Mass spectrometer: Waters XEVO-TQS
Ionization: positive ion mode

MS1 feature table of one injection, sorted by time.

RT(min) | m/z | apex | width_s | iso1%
0.62 | 115.989 | 3.1e6 | 7 | -
0.62 | 160.409 | 3.0e6 | 13 | -
0.64 | 198.876 | 3.9e6 | 15 | -
0.64 | 101.972 | 3.5e6 | 10 | -
0.64 | 101.908 | 3.3e6 | 9 | -
0.65 | 164.313 | 3.1e6 | 11 | -
0.67 | 98.324 | 4.0e6 | 7 | -
0.67 | 141.143 | 3.8e6 | 14 | -
0.67 | 149.976 | 3.7e6 | 15 | -
0.67 | 124.118 | 3.7e6 | 21 | -
0.67 | 194.140 | 3.4e6 | 23 | -
0.67 | 193.820 | 3.2e6 | 8 | -
0.67 | 193.691 | 3.2e6 | 22 | -
0.69 | 144.984 | 3.9e6 | 13 | -
0.69 | 282.723 | 3.6e6 | 11 | -
0.69 | 143.768 | 3.6e6 | 18 | -
0.69 | 283.107 | 3.5e6 | 9 | -
0.69 | 101.780 | 3.3e6 | 8 | -
0.70 | 59.345 | 3.8e6 | 13 | -
0.72 | 161.369 | 4.0e6 | 7 | -
0.74 | 283.043 | 3.9e6 | 22 | -
0.74 | 199.004 | 3.9e6 | 16 | -
0.75 | 130.198 | 3.7e6 | 14 | -
0.77 | 133.911 | 3.6e6 | 11 | -
0.79 | 226.590 | 3.7e6 | 19 | -
0.79 | 156.953 | 3.6e6 | 32 | -
0.79 | 127.510 | 3.5e6 | 17 | -
0.79 | 193.628 | 3.2e6 | 21 | -
0.80 | 123.606 | 3.7e6 | 11 | -
0.80 | 282.531 | 3.4e6 | 7 | -
0.80 | 149.848 | 3.4e6 | 5 | -
0.80 | 74.322 | 3.1e6 | 6 | -
0.80 | 190.875 | 2.6e6 | 6 | -
0.82 | 145.048 | 3.7e6 | 13 | -
0.82 | 99.924 | 3.2e6 | 7 | -
0.82 | 193.820 | 3.2e6 | 15 | -
0.82 | 123.542 | 2.9e6 | 9 | -
0.84 | 60.945 | 3.5e6 | 11 | -
0.84 | 149.912 | 2.9e6 | 15 | -
0.85 | 133.591 | 3.3e6 | 14 | -
0.85 | 56.016 | 3.2e6 | 10 | -
0.85 | 156.697 | 3.1e6 | 12 | -
0.87 | 140.503 | 3.5e6 | 6 | -
0.87 | 193.691 | 3.4e6 | 6 | -
0.87 | 101.908 | 3.2e6 | 5 | -
0.89 | 226.654 | 3.8e6 | 19 | -
0.89 | 183.387 | 3.2e6 | 10 | -
0.90 | 184.283 | 3.7e6 | 34 | -
0.90 | 156.505 | 3.0e6 | 12 | -
0.90 | 178.842 | 2.9e6 | 9 | -
0.90 | 144.024 | 2.9e6 | 6 | -
0.92 | 123.670 | 4.0e6 | 35 | -
0.92 | 144.472 | 3.9e6 | 8 | -
0.92 | 58.449 | 3.5e6 | 9 | -
0.94 | 140.439 | 3.6e6 | 4 | -
0.94 | 198.748 | 3.5e6 | 10 | -
0.94 | 60.369 | 3.5e6 | 14 | -
0.94 | 130.198 | 3.1e6 | 8 | -
0.94 | 84.755 | 3.1e6 | 9 | -
0.95 | 144.920 | 3.6e6 | 15 | -
0.95 | 140.695 | 3.6e6 | 21 | -
0.95 | 55.888 | 3.3e6 | 21 | -
0.97 | 193.755 | 3.3e6 | 6 | -
0.97 | 129.878 | 3.1e6 | 11 | -
0.97 | 283.171 | 3.0e6 | 8 | -
1.00 | 117.781 | 4.0e6 | 23 | -
1.00 | 173.082 | 3.9e6 | 12 | -
1.00 | 55.952 | 3.2e6 | 8 | -
1.00 | 227.294 | 3.0e6 | 9 | -
1.00 | 117.717 | 2.6e6 | 6 | -
1.02 | 60.817 | 3.9e6 | 19 | -
1.02 | 176.538 | 3.9e6 | 4 | -
1.02 | 164.313 | 3.5e6 | 14 | -
1.02 | 103.828 | 3.2e6 | 11 | -
1.02 | 103.956 | 3.2e6 | 12 | -
1.04 | 176.474 | 3.8e6 | 15 | -
1.04 | 173.018 | 3.6e6 | 29 | -
1.04 | 140.567 | 2.9e6 | 10 | -
1.04 | 141.207 | 2.8e6 | 7 | -
1.05 | 144.792 | 3.8e6 | 19 | -
1.05 | 98.196 | 3.3e6 | 8 | -
1.05 | 193.884 | 3.3e6 | 12 | -
1.05 | 194.012 | 3.3e6 | 21 | -
1.05 | 101.652 | 2.8e6 | 7 | -
1.05 | 103.700 | 2.5e6 | 10 | -
1.07 | 133.591 | 3.0e6 | 7 | -
1.07 | 103.764 | 2.9e6 | 11 | -
1.09 | 199.324 | 3.2e6 | 9 | -
1.09 | 97.556 | 3.1e6 | 6 | -
1.10 | 198.620 | 3.5e6 | 10 | -
1.10 | 84.627 | 2.8e6 | 6 | -
1.12 | 199.004 | 3.9e6 | 5 | -
1.12 | 115.989 | 3.5e6 | 9 | -
1.14 | 102.036 | 3.8e6 | 9 | -
1.14 | 98.388 | 3.7e6 | 19 | -
1.14 | 148.056 | 3.1e6 | 7 | -
1.14 | 104.084 | 3.1e6 | 6 | -
1.15 | 177.242 | 3.9e6 | 27 | -
1.15 | 55.760 | 3.5e6 | 10 | -
1.15 | 133.783 | 3.1e6 | 8 | -
1.15 | 144.728 | 2.9e6 | 9 | -
1.17 | 141.079 | 3.7e6 | 14 | -
1.17 | 199.132 | 3.5e6 | 6 | -
1.17 | 193.755 | 2.9e6 | 8 | -
1.19 | 60.625 | 3.9e6 | 17 | -
1.19 | 84.755 | 3.0e6 | 5 | -
1.20 | 190.811 | 3.2e6 | 6 | -
1.20 | 156.441 | 2.9e6 | 8 | -
1.22 | 141.015 | 3.3e6 | 8 | -
1.22 | 190.939 | 3.2e6 | 4 | -
1.22 | 124.182 | 3.2e6 | 8 | -
1.24 | 60.753 | 4.0e6 | 7 | -
1.25 | 143.127 | 3.8e6 | 47 | -
1.25 | 87.379 | 3.8e6 | 9 | -
1.25 | 60.369 | 3.0e6 | 11 | -
1.27 | 145.112 | 3.5e6 | 8 | -
1.29 | 99.860 | 3.9e6 | 10 | -
1.29 | 300.452 | 3.8e6 | 11 | -
1.29 | 59.345 | 3.4e6 | 10 | -
1.29 | 143.703 | 3.2e6 | 10 | -
1.30 | 100.052 | 4.0e6 | 13 | -
1.30 | 148.056 | 4.0e6 | 8 | -
1.30 | 121.366 | 3.9e6 | 14 | -
1.30 | 140.375 | 3.8e6 | 22 | -
1.30 | 98.132 | 3.8e6 | 7 | -
1.30 | 190.875 | 3.7e6 | 9 | -
1.30 | 102.164 | 3.6e6 | 10 | -
1.30 | 190.811 | 3.6e6 | 7 | -
1.30 | 282.467 | 3.5e6 | 8 | -
1.32 | 97.620 | 3.9e6 | 23 | -
1.32 | 147.992 | 3.9e6 | 12 | -
1.32 | 112.981 | 3.8e6 | 6 | -
1.32 | 150.104 | 3.8e6 | 11 | -
1.32 | 144.088 | 3.6e6 | 10 | -
1.32 | 193.820 | 3.6e6 | 6 | -
1.32 | 97.236 | 3.6e6 | 20 | -
1.32 | 142.551 | 3.5e6 | 22 | -
1.32 | 194.140 | 3.3e6 | 11 | -
1.32 | 84.691 | 3.2e6 | 10 | -
1.32 | 190.619 | 3.1e6 | 8 | -
1.32 | 85.203 | 3.0e6 | 6 | -
1.34 | 149.976 | 4.0e6 | 19 | -
1.34 | 74.322 | 4.0e6 | 7 | -
1.34 | 58.449 | 3.8e6 | 6 | -
1.34 | 130.390 | 3.7e6 | 4 | -
1.34 | 118.998 | 3.3e6 | 6 | -
1.34 | 149.464 | 3.1e6 | 6 | -
1.34 | 129.046 | 2.9e6 | 8 | -
1.35 | 61.009 | 3.9e6 | 42 | -
1.35 | 84.947 | 3.7e6 | 7 | -
1.35 | 162.265 | 3.7e6 | 6 | -
1.35 | 161.369 | 3.6e6 | 24 | -
1.35 | 98.196 | 3.5e6 | 12 | -
1.37 | 149.656 | 3.8e6 | 10 | -
1.37 | 73.426 | 3.2e6 | 8 | -
1.40 | 60.945 | 3.4e6 | 5 | -
1.40 | 143.832 | 3.1e6 | 6 | -
1.40 | 144.152 | 2.8e6 | 6 | -
1.44 | 99.860 | 3.2e6 | 7 | -
1.44 | 145.176 | 3.0e6 | 6 | -
1.45 | 172.826 | 3.8e6 | 11 | -
1.45 | 60.881 | 3.6e6 | 12 | -
1.45 | 123.670 | 3.5e6 | 8 | -
1.45 | 102.036 | 3.3e6 | 9 | -
1.45 | 176.474 | 2.8e6 | 7 | -
1.47 | 85.075 | 3.4e6 | 14 | -
1.47 | 177.242 | 3.3e6 | 8 | -
1.47 | 99.796 | 2.8e6 | 14 | -
1.49 | 118.229 | 3.7e6 | 43 | -
1.49 | 173.146 | 3.3e6 | 14 | -
1.49 | 144.664 | 3.0e6 | 9 | -
1.52 | 313.829 | 3.7e6 | 8 | -
1.52 | 147.864 | 3.5e6 | 8 | -
1.52 | 124.054 | 3.5e6 | 11 | -
1.54 | 115.861 | 3.7e6 | 8 | -
1.54 | 100.116 | 3.1e6 | 9 | -
1.57 | 98.196 | 3.3e6 | 7 | -
1.57 | 87.955 | 2.7e6 | 4 | -
1.59 | 300.900 | 3.9e6 | 9 | -
1.59 | 145.112 | 3.8e6 | 14 | -
1.59 | 161.433 | 3.7e6 | 5 | -
1.59 | 110.485 | 3.5e6 | 8 | -
1.59 | 190.939 | 3.3e6 | 11 | -
1.60 | 173.082 | 3.7e6 | 25 | -
1.60 | 98.324 | 3.7e6 | 6 | -
1.62 | 145.176 | 3.8e6 | 9 | -
1.62 | 130.070 | 3.2e6 | 7 | -
1.62 | 226.846 | 2.7e6 | 9 | -
1.65 | 140.759 | 3.3e6 | 11 | -
1.65 | 166.041 | 3.2e6 | 8 | -
1.65 | 58.449 | 2.9e6 | 6 | -
1.65 | 88.147 | 2.8e6 | 12 | -
1.67 | 87.763 | 3.7e6 | 14 | -
1.67 | 183.131 | 3.5e6 | 8 | -
1.67 | 142.551 | 3.4e6 | 9 | -
1.67 | 123.478 | 3.4e6 | 7 | -
1.67 | 282.979 | 3.1e6 | 11 | -
1.69 | 144.024 | 3.7e6 | 26 | -
1.69 | 184.987 | 3.6e6 | 9 | -
1.69 | 144.088 | 3.4e6 | 20 | -
